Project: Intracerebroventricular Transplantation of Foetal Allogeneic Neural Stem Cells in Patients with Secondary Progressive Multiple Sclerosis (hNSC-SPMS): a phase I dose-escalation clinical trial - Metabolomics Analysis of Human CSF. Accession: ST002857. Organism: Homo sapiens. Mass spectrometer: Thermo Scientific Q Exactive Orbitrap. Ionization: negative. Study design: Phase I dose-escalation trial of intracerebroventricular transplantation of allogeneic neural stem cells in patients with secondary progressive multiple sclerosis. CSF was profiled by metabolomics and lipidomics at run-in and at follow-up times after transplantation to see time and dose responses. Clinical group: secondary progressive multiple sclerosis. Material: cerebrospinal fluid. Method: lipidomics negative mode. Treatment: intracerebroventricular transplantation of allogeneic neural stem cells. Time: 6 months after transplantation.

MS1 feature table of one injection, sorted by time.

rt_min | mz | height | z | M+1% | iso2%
0.19 | 167.0203 | 5.6e5 | - | - | -
0.19 | 800.4150 | 4.8e5 | - | - | -
0.19 | 154.8798 | 4.1e5 | - | - | -
0.19 | 970.2972 | 4.0e5 | - | - | -
0.19 | 189.0400 | 4.0e5 | - | - | -
0.19 | 1028.2561 | 3.8e5 | - | - | -
0.19 | 1030.2530 | 3.4e5 | - | - | -
0.19 | 682.5007 | 3.3e5 | - | - | -
0.19 | 648.5286 | 3.3e5 | - | - | -
0.19 | 968.3006 | 3.2e5 | - | - | -
0.19 | 854.3799 | 3.0e5 | - | - | -
0.19 | 852.3825 | 3.0e5 | - | - | -
0.19 | 1026.2591 | 2.9e5 | - | - | -
0.19 | 972.2942 | 2.7e5 | - | - | -
0.19 | 173.0085 | 2.6e5 | - | - | -
0.19 | 619.5490 | 2.6e5 | - | - | -
0.19 | 812.3953 | 2.6e5 | - | - | -
0.19 | 810.3983 | 2.3e5 | - | - | -
0.19 | 850.3860 | 2.2e5 | - | - | -
0.19 | 578.5630 | 2.2e5 | - | - | -
0.19 | 576.5663 | 2.2e5 | - | - | -
0.19 | 214.8363 | 2.0e5 | - | - | -
0.19 | 518.6072 | 2.0e5 | - | - | -
0.19 | 912.3391 | 1.8e5 | - | - | -
0.19 | 808.4014 | 1.8e5 | - | - | -
0.19 | 195.0506 | 1.7e5 | - | - | -
0.19 | 234.8593 | 1.6e5 | - | - | -
0.19 | 574.5691 | 1.6e5 | - | - | -
0.19 | 350.9016 | 1.6e5 | - | - | -
0.19 | 460.6486 | 1.6e5 | - | - | -
0.19 | 458.6518 | 1.5e5 | - | - | -
0.19 | 520.6044 | 1.4e5 | - | - | -
0.19 | 213.0015 | 1.3e5 | - | - | -
0.19 | 516.6101 | 1.3e5 | - | - | -
0.21 | 468.7189 | 4.2e5 | - | - | -
0.21 | 586.6338 | 2.9e5 | - | - | -
0.21 | 528.6749 | 2.5e5 | - | - | -
0.21 | 470.7162 | 2.5e5 | - | - | -
0.21 | 714.7293 | 2.1e5 | - | - | -
0.21 | 284.7753 | 1.4e5 | - | - | -
0.21 | 604.6871 | 1.4e5 | - | - | -
0.23 | 295.0052 | 3.2e5 | - | - | -
0.23 | 712.7325 | 1.9e5 | - | - | -
0.23 | 576.7648 | 1.7e5 | - | - | -
0.23 | 398.9902 | 1.5e5 | - | - | -
0.23 | 316.9872 | 1.3e5 | - | - | -
0.25 | 490.7665 | 6.0e5 | - | - | -
0.25 | 203.0202 | 5.6e5 | - | - | -
0.25 | 350.8046 | 5.2e5 | - | - | -
0.25 | 548.7254 | 4.6e5 | - | - | -
0.25 | 248.8381 | 4.5e5 | - | - | -
0.25 | 466.7219 | 4.3e5 | - | - | -
0.25 | 192.9881 | 4.1e5 | - | - | -
0.25 | 497.0938 | 4.0e5 | 1 | 45 | 56
0.25 | 630.7288 | 4.0e5 | - | - | -
0.25 | 432.8077 | 3.9e5 | - | - | -
0.25 | 606.6842 | 3.8e5 | - | - | -
0.25 | 526.6776 | 3.8e5 | - | - | -
0.25 | 584.6367 | 3.7e5 | - | - | -
0.25 | 550.7223 | 3.6e5 | - | - | -
0.25 | 524.6806 | 3.3e5 | - | - | -
0.25 | 352.8017 | 3.2e5 | - | - | -
0.25 | 348.8074 | 3.1e5 | - | - | -
0.25 | 582.6396 | 3.0e5 | - | - | -
0.25 | 434.8048 | 2.7e5 | - | - | -
0.25 | 550.6393 | 2.6e5 | - | - | -
0.25 | 610.6784 | 2.5e5 | - | - | -
0.25 | 408.7633 | 2.3e5 | - | - | -
0.25 | 322.8565 | 2.2e5 | - | - | -
0.25 | 552.7200 | 2.2e5 | - | - | -
0.25 | 548.6423 | 2.2e5 | - | - | -
0.25 | 368.9483 | 2.1e5 | - | - | -
0.25 | 464.7248 | 2.1e5 | - | - | -
0.25 | 628.7316 | 2.1e5 | - | - | -
0.25 | 346.9009 | 2.0e5 | - | - | -
0.25 | 320.8594 | 1.9e5 | - | - | -
0.25 | 205.0172 | 1.8e5 | - | - | -
0.25 | 588.6312 | 1.7e5 | - | - | -
0.25 | 484.6672 | 1.6e5 | - | - | -
0.25 | 542.6259 | 1.6e5 | - | - | -
0.25 | 540.6290 | 1.5e5 | - | - | -
0.25 | 552.6362 | 1.5e5 | - | - | -
0.25 | 522.6836 | 1.4e5 | - | - | -
0.25 | 664.6435 | 1.3e5 | - | - | -
0.25 | 324.8535 | 1.3e5 | - | - | -
0.25 | 378.8942 | 1.3e5 | - | - | -
0.25 | 642.5957 | 1.3e5 | - | - | -
0.27 | 215.0326 | 1.0e7 | 1 | 7 | 32
0.27 | 292.8460 | 2.9e6 | - | - | -
0.27 | 314.8935 | 2.7e6 | 1 | 4 | 93
0.27 | 290.8489 | 2.3e6 | - | - | -
0.27 | 256.9345 | 1.8e6 | - | - | -
0.27 | 294.8429 | 1.4e6 | - | - | -
0.27 | 232.8898 | 1.2e6 | - | - | -
0.27 | 234.8868 | 1.1e6 | - | - | -
0.27 | 396.8964 | 1.0e6 | - | - | -
0.27 | 146.9822 | 1.0e6 | - | - | -
0.27 | 398.8934 | 9.8e5 | - | - | -
0.27 | 374.8491 | 7.9e5 | - | - | -
0.27 | 514.8109 | 7.8e5 | - | - | -
0.27 | 480.8968 | 7.8e5 | - | - | -
0.27 | 318.8874 | 7.7e5 | - | - | -
0.27 | 538.8557 | 7.7e5 | - | - | -
0.27 | 478.8998 | 7.3e5 | - | - | -
0.27 | 456.8524 | 6.9e5 | - | - | -
0.27 | 536.8586 | 6.6e5 | - | - | -
0.27 | 372.8520 | 6.0e5 | - | - | -
0.27 | 596.8145 | 5.7e5 | - | - | -
0.27 | 250.8352 | 5.4e5 | - | - | -
0.27 | 516.8080 | 5.0e5 | - | - | -
0.27 | 572.7699 | 4.9e5 | - | - | -
0.27 | 620.8590 | 4.9e5 | - | - | -
0.27 | 454.8554 | 4.9e5 | - | - | -
0.27 | 492.7636 | 4.8e5 | - | - | -
0.27 | 174.9304 | 4.6e5 | - | - | -
0.27 | 512.8139 | 4.5e5 | - | - | -
0.27 | 608.6814 | 4.3e5 | - | - | -
0.27 | 632.7260 | 4.2e5 | - | - | -
0.27 | 574.7671 | 4.2e5 | - | - | -
0.27 | 654.7734 | 4.1e5 | - | - | -
0.27 | 678.8178 | 4.0e5 | - | - | -
0.27 | 594.8175 | 4.0e5 | - | - | -
0.27 | 618.8620 | 3.9e5 | - | - | -
0.27 | 598.8116 | 3.8e5 | - | - | -
0.27 | 540.8526 | 3.7e5 | - | - | -
0.27 | 656.7705 | 3.6e5 | - | - | -
0.27 | 376.8461 | 3.5e5 | - | - | -
0.27 | 236.8839 | 3.5e5 | - | - | -
0.27 | 148.9792 | 3.4e5 | - | - | -
0.27 | 324.9222 | 3.3e5 | - | - | -
0.27 | 488.7696 | 3.1e5 | - | - | -
0.27 | 400.8903 | 3.1e5 | - | - | -
0.27 | 176.9275 | 3.1e5 | - | - | -
0.27 | 458.8493 | 2.9e5 | - | - | -
0.27 | 296.8399 | 2.8e5 | - | - | -
0.27 | 252.8322 | 2.8e5 | - | - | -
0.27 | 570.7728 | 2.7e5 | 3 | 61 | -
0.27 | 596.7316 | 2.7e5 | - | - | -
0.27 | 302.8748 | 2.7e5 | - | - | -
0.27 | 652.7764 | 2.7e5 | - | - | -
0.27 | 676.8209 | 2.6e5 | - | - | -
0.27 | 680.8148 | 2.6e5 | - | - | -
0.27 | 482.8936 | 2.4e5 | - | - | -
0.27 | 634.7236 | 2.4e5 | - | - | -
0.27 | 300.8776 | 2.3e5 | - | - | -
0.27 | 430.8106 | 2.3e5 | - | - | -
0.27 | 736.7767 | 2.2e5 | - | - | -
0.27 | 546.7284 | 2.1e5 | - | - | -
0.27 | 622.8561 | 2.1e5 | - | - | -
0.27 | 410.7604 | 2.0e5 | - | - | -
0.27 | 278.8302 | 2.0e5 | - | - | -
0.27 | 572.6866 | 2.0e5 | - | - | -
0.27 | 494.7609 | 2.0e5 | - | - | -
0.27 | 260.9288 | 1.9e5 | - | - | -
0.27 | 564.8973 | 1.9e5 | - | - | -
0.27 | 344.9039 | 1.9e5 | - | - | -
0.27 | 574.6837 | 1.8e5 | - | - | -
0.27 | 392.9931 | 1.8e5 | - | - | -
0.27 | 472.8002 | 1.8e5 | - | - | -
0.27 | 326.9193 | 1.8e5 | - | - | -
0.27 | 598.7283 | 1.8e5 | - | - | -
0.27 | 738.7739 | 1.8e5 | - | - | -
0.27 | 690.6853 | 1.8e5 | - | - | -
0.27 | 406.9254 | 1.7e5 | - | - | -
0.27 | 448.7559 | 1.7e5 | - | - | -
0.27 | 518.8063 | 1.7e5 | - | - | -
0.27 | 658.7684 | 1.6e5 | - | - | -
0.27 | 704.8600 | 1.6e5 | - | - | -
0.27 | 310.9899 | 1.5e5 | - | - | -
0.27 | 608.5982 | 1.5e5 | - | - | -
0.27 | 242.9187 | 1.4e5 | - | - | -
0.27 | 276.8331 | 1.4e5 | - | - | -
0.27 | 286.9453 | 1.4e5 | - | - | -
0.27 | 716.7275 | 1.3e5 | - | - | -
0.27 | 530.6728 | 1.3e5 | - | - | -
0.29 | 338.9378 | 3.0e6 | 1 | 6 | 61
0.29 | 420.9412 | 1.6e6 | - | - | -
0.29 | 269.0884 | 1.2e6 | - | - | -
0.29 | 502.9445 | 1.2e6 | 1 | 10 | 55
0.29 | 258.9316 | 1.2e6 | - | - | -
0.29 | 422.9381 | 9.2e5 | 1 | 10 | 14
0.29 | 560.9030 | 7.1e5 | - | - | -
0.29 | 562.9001 | 7.0e5 | - | - | -
0.29 | 272.8828 | 5.3e5 | - | - | -
0.29 | 274.8799 | 5.0e5 | - | - | -
0.29 | 642.9064 | 4.0e5 | - | - | -
0.29 | 644.9037 | 3.9e5 | - | - | -
0.29 | 342.9317 | 3.1e5 | - | - | -
0.29 | 702.8625 | 2.9e5 | - | - | -
0.29 | 620.7758 | 2.7e5 | - | - | -
0.29 | 438.8861 | 2.6e5 | - | - | -
0.29 | 436.8891 | 2.3e5 | - | - | -
0.29 | 700.8655 | 2.3e5 | - | - | -
0.29 | 354.8860 | 2.3e5 | - | - | -
0.29 | 520.8894 | 2.2e5 | - | - | -
0.29 | 724.9100 | 2.2e5 | - | - | -
0.29 | 496.8451 | 2.1e5 | - | - | -
0.29 | 217.0480 | 2.1e5 | - | - | -
0.29 | 276.8767 | 2.0e5 | - | - | -
0.29 | 538.7725 | 2.0e5 | - | - | -
